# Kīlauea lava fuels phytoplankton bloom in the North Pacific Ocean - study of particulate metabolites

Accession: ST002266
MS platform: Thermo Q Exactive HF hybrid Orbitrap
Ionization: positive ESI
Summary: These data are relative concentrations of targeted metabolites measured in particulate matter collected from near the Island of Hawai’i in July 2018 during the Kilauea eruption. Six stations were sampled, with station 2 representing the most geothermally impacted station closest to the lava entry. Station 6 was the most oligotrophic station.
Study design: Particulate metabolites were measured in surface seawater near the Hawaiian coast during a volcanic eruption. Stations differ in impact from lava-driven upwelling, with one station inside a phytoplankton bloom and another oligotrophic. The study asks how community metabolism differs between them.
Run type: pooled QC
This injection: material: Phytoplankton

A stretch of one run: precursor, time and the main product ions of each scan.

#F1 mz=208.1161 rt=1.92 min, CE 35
Peak m/z;INTENSITY
84.960;4
147.066;65
147.100;9
149.060;7
162.110;8
184.969;8
191.089;100

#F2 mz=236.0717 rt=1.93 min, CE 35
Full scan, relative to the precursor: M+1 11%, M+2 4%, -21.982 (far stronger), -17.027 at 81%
Peak m/z;INTENSITY
57.071;31
58.970;18
59.042;15
84.960;67
109.059;16
113.964;100
131.975;55
179.107;38
212.940;55
216.950;19
219.135;100
219.148;55
230.950;22

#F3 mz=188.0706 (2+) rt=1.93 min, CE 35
Peak m/z;INTENSITY
57.071;4
118.065;6
144.081;18
146.060;100
163.940;4
170.060;5
188.071;49
231.995;5
250.006;4

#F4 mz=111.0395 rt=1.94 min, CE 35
Peak m/z;INTENSITY
68.983;23
82.014;13
86.993;49
87.005;27
87.994;6
88.005;20
96.010;6
97.010;15
100.025;66
101.025;7
105.004;100
106.004;12

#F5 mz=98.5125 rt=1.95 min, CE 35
Peak m/z;INTENSITY
56.966;100
87.005;28

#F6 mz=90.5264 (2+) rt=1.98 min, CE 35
Peak m/z;INTENSITY
56.966;100
58.505;5
67.511;34
76.516;24
79.018;29
87.005;18
88.024;23
113.964;13
131.974;8

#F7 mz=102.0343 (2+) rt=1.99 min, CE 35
Peak m/z;INTENSITY
55.055;17
56.966;65
57.071;9
59.050;8
60.958;27
60.987;8
67.511;26
74.061;14
76.516;17
78.998;18
79.018;51
88.024;50
97.008;100
120.024;21

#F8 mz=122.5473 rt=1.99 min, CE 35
Peak m/z;INTENSITY
82.014;19
94.066;7
100.025;100
118.035;44

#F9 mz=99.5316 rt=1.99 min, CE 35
Peak m/z;INTENSITY
56.966;11
57.045;10
71.050;4
72.938;4
77.999;8
87.005;100
88.005;20
96.010;15
97.010;15

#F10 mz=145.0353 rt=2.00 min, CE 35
Peak m/z;INTENSITY
62.930;7
84.960;6
103.956;5
121.966;100
122.019;55

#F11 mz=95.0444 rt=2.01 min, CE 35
Peak m/z;INTENSITY
53.039;5
62.025;5
67.055;7
71.030;100
72.029;13
80.035;24

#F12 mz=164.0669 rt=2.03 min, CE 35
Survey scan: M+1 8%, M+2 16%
Peak m/z;INTENSITY
82.014;19
100.025;100
105.034;8
118.035;42
121.985;4
123.041;7
139.982;5
139.996;6
141.051;5

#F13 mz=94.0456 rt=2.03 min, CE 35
Peak m/z;INTENSITY
62.025;5
71.030;100
80.035;27

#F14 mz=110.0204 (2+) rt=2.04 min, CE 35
Peak m/z;INTENSITY
67.055;13
68.983;24
81.070;8
82.014;13
86.993;50
87.005;33
96.010;7
100.025;73
105.004;100
113.964;7
118.035;30
123.014;23
128.019;11
220.477;9

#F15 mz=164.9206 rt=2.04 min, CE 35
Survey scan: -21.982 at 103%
Peak m/z;INTENSITY
57.071;5
82.014;18
100.025;100
101.026;14
118.035;45
119.036;6
119.086;4
164.921;50

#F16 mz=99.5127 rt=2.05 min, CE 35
Peak m/z;INTENSITY
56.966;11
57.046;10
71.050;5
77.999;8
87.005;100
88.005;22
96.010;10
97.010;13

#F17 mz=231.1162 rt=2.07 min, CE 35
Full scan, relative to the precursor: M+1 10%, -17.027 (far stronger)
Peak m/z;INTENSITY
52.926;26
84.960;100
141.001;48
142.996;49
224.932;34

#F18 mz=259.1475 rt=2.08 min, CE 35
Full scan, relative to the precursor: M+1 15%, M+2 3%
Peak m/z;INTENSITY
61.978;30
69.086;34
80.948;98
84.960;60
118.909;36
145.109;34
183.887;41
198.076;33
216.951;73
234.961;100
245.869;40

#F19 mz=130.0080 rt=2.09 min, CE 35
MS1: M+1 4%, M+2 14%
Peak m/z;INTENSITY
55.935;5
78.998;14
88.953;11
97.008;100
120.024;29
130.008;5

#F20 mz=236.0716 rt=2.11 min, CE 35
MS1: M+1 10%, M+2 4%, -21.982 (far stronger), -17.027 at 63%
Peak m/z;INTENSITY
57.071;37
63.935;17
75.895;20
82.003;19
84.960;64
99.138;22
113.964;100
131.974;71
179.107;61
195.155;20
212.940;22
216.951;35
230.951;30

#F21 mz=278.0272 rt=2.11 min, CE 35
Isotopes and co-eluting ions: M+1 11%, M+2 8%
Peak m/z;INTENSITY
128.020;4
213.985;8
231.995;100
235.170;6
250.006;100

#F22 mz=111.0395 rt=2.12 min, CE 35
Peak m/z;INTENSITY
55.055;4
68.983;22
82.014;14
86.993;51
87.005;31
87.994;7
88.005;19
97.010;15
100.025;65
101.026;8
105.004;100
106.005;11

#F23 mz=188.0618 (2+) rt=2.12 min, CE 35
Peak m/z;INTENSITY
55.935;19
57.071;68
105.935;32
123.946;31
128.951;29
146.961;19
163.940;54
174.051;23
181.951;47
220.478;19
231.995;100
250.006;100
255.011;29
273.022;22

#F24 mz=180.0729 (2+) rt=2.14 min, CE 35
Peak m/z;INTENSITY
57.071;48
100.025;8
129.026;12
138.031;8
155.933;11
155.975;48
156.975;11
166.062;8
197.992;16
219.912;20
234.028;11
239.033;100
240.035;8
257.044;58

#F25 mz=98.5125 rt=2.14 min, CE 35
Peak m/z;INTENSITY
56.966;100
87.005;26

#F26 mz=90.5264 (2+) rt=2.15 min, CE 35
Peak m/z;INTENSITY
56.966;100
58.505;5
67.511;34
70.013;4
76.516;26
79.018;27
87.005;18
88.024;21
113.964;13
131.974;8

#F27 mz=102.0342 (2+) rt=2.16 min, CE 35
Peak m/z;INTENSITY
55.055;19
56.966;54
57.071;7
60.958;25
60.987;8
67.511;17
74.061;8
76.516;12
78.998;19
79.018;58
85.029;6
88.024;51
97.008;100
120.024;19

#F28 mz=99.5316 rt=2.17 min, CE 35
Peak m/z;INTENSITY
56.966;10
57.045;8
71.050;5
77.999;6
87.005;100
88.005;22
96.010;12
97.010;18

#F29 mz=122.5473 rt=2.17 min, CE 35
Peak m/z;INTENSITY
82.014;17
94.066;6
100.025;100
118.035;42

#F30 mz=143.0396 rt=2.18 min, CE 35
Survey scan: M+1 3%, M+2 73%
Peak m/z;INTENSITY
56.943;16
72.938;29
90.948;18
95.050;5
97.008;5
113.964;100
118.968;16
119.988;16
120.024;51
131.974;48
137.998;17

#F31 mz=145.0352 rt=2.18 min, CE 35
Peak m/z;INTENSITY
62.930;7
84.960;6
103.956;5
121.966;100
122.019;53

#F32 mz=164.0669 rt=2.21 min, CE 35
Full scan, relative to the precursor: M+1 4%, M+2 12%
Peak m/z;INTENSITY
82.014;20
84.960;4
100.025;100
105.034;13
107.086;4
118.035;42
123.040;6
139.981;11
139.987;5
139.996;5
145.065;5

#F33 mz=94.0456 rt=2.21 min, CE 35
Peak m/z;INTENSITY
62.025;6
71.030;100
80.035;24

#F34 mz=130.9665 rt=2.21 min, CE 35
Peak m/z;INTENSITY
71.930;10
78.998;14
88.953;8
89.940;19
97.008;100
107.951;22
120.024;29
125.961;25
130.966;11

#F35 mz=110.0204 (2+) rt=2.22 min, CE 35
Peak m/z;INTENSITY
67.055;13
68.983;26
81.070;6
82.014;15
86.993;52
87.005;34
96.010;4
100.025;69
105.004;100
113.964;6
118.035;26
123.014;18
128.019;14
220.245;11

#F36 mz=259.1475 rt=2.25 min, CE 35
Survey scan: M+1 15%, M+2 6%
Peak m/z;INTENSITY
57.038;45
67.921;49
80.948;100
82.945;70
84.960;88
118.130;59
216.950;92
234.961;83

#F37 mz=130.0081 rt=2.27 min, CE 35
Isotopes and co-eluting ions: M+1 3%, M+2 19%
Peak m/z;INTENSITY
55.935;5
78.998;14
88.953;9
97.008;100
120.024;32
130.008;7

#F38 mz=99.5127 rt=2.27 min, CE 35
Peak m/z;INTENSITY
56.966;11
57.045;9
71.050;5
72.938;4
77.999;9
87.005;100
88.005;21
96.010;14
97.010;15

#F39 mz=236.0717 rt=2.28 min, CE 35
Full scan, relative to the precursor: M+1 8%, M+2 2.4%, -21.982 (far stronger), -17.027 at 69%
Peak m/z;INTENSITY
57.071;42
61.057;21
84.960;77
113.964;100
117.108;20
130.863;18
131.975;59
136.060;22
179.107;62
208.854;23
218.118;20
230.882;24
230.950;39

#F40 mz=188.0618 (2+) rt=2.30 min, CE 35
Peak m/z;INTENSITY
55.935;33
57.071;74
105.935;44
123.945;42
128.951;33
146.961;28
163.940;67
165.046;20
181.951;58
220.007;38
231.995;98
250.006;100
255.011;32
273.021;22

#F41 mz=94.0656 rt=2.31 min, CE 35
Peak m/z;INTENSITY
62.025;5
71.030;100
80.035;26
94.066;32

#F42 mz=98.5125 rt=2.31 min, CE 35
Peak m/z;INTENSITY
56.966;100
87.005;28

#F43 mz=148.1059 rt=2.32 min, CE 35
Peak m/z;INTENSITY
64.928;1
120.089;1
121.095;2
123.965;12
124.015;2
148.106;100

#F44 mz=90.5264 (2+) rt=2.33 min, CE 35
Peak m/z;INTENSITY
56.966;100
58.505;7
67.511;31
76.516;23
79.019;28
87.005;17
88.024;22
113.964;12
131.974;7

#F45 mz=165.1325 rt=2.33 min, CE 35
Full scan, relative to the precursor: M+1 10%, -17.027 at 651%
Peak m/z;INTENSITY
100.025;16
118.035;6
147.100;4
148.106;100

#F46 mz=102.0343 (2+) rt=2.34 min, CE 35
Peak m/z;INTENSITY
55.055;14
56.966;49
59.050;7
60.958;25
60.987;11
67.511;12
70.013;7
74.061;14
76.516;8
78.998;20
79.018;51
88.024;39
97.008;100
120.024;18

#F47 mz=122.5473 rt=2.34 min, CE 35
Peak m/z;INTENSITY
82.014;22
94.066;6
100.025;100
118.035;47

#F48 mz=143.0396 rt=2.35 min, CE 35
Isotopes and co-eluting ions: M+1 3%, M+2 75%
Peak m/z;INTENSITY
56.943;14
72.938;28
90.948;15
113.964;100
118.968;13
119.988;15
120.024;52
131.974;44
137.998;17

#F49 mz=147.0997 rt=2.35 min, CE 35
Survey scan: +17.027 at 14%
Peak m/z;INTENSITY
119.083;1
120.089;2
123.965;5
124.015;1
147.099;100

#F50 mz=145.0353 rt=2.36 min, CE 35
Peak m/z;INTENSITY
62.930;7
84.960;5
103.956;5
121.966;100
122.019;49

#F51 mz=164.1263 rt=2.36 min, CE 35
Peak m/z;INTENSITY
82.014;12
100.025;64
105.034;5
118.035;24
139.982;5
146.093;4
147.100;100

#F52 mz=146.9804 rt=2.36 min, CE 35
Peak m/z;INTENSITY
119.083;21
120.089;46
123.965;100
124.015;22

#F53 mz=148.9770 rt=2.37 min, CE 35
Peak m/z;INTENSITY
120.089;65
121.095;100
147.098;57

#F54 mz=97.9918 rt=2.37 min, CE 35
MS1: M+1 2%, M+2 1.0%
Peak m/z;INTENSITY
56.966;100

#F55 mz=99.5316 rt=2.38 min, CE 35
Peak m/z;INTENSITY
56.966;10
57.046;9
71.050;5
72.938;5
77.999;9
87.005;100
88.005;23
96.010;16
97.010;19

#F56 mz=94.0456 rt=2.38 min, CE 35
Peak m/z;INTENSITY
71.030;100
80.035;27

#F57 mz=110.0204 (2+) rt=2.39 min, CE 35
Peak m/z;INTENSITY
67.055;13
68.983;25
81.071;9
82.014;15
86.993;46
87.005;40
96.010;9
100.025;64
105.004;100
113.964;9
118.035;28
123.014;23
128.019;11
220.247;11

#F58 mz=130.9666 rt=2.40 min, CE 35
Peak m/z;INTENSITY
71.930;9
78.998;16
88.953;8
89.940;19
97.008;100
107.951;20
120.024;30
125.961;21
130.967;12

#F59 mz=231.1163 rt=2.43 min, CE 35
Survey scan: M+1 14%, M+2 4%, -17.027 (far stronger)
Peak m/z;INTENSITY
51.022;25
84.960;100
111.848;29
141.001;73
142.058;36
142.996;49
191.088;29
220.163;28

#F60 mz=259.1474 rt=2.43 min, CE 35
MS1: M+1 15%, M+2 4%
Peak m/z;INTENSITY
80.949;17
87.881;13
102.971;13
104.857;14
106.048;13
191.982;14
206.966;17
212.950;23
216.951;20
221.245;26
221.258;79
234.961;41
259.151;100
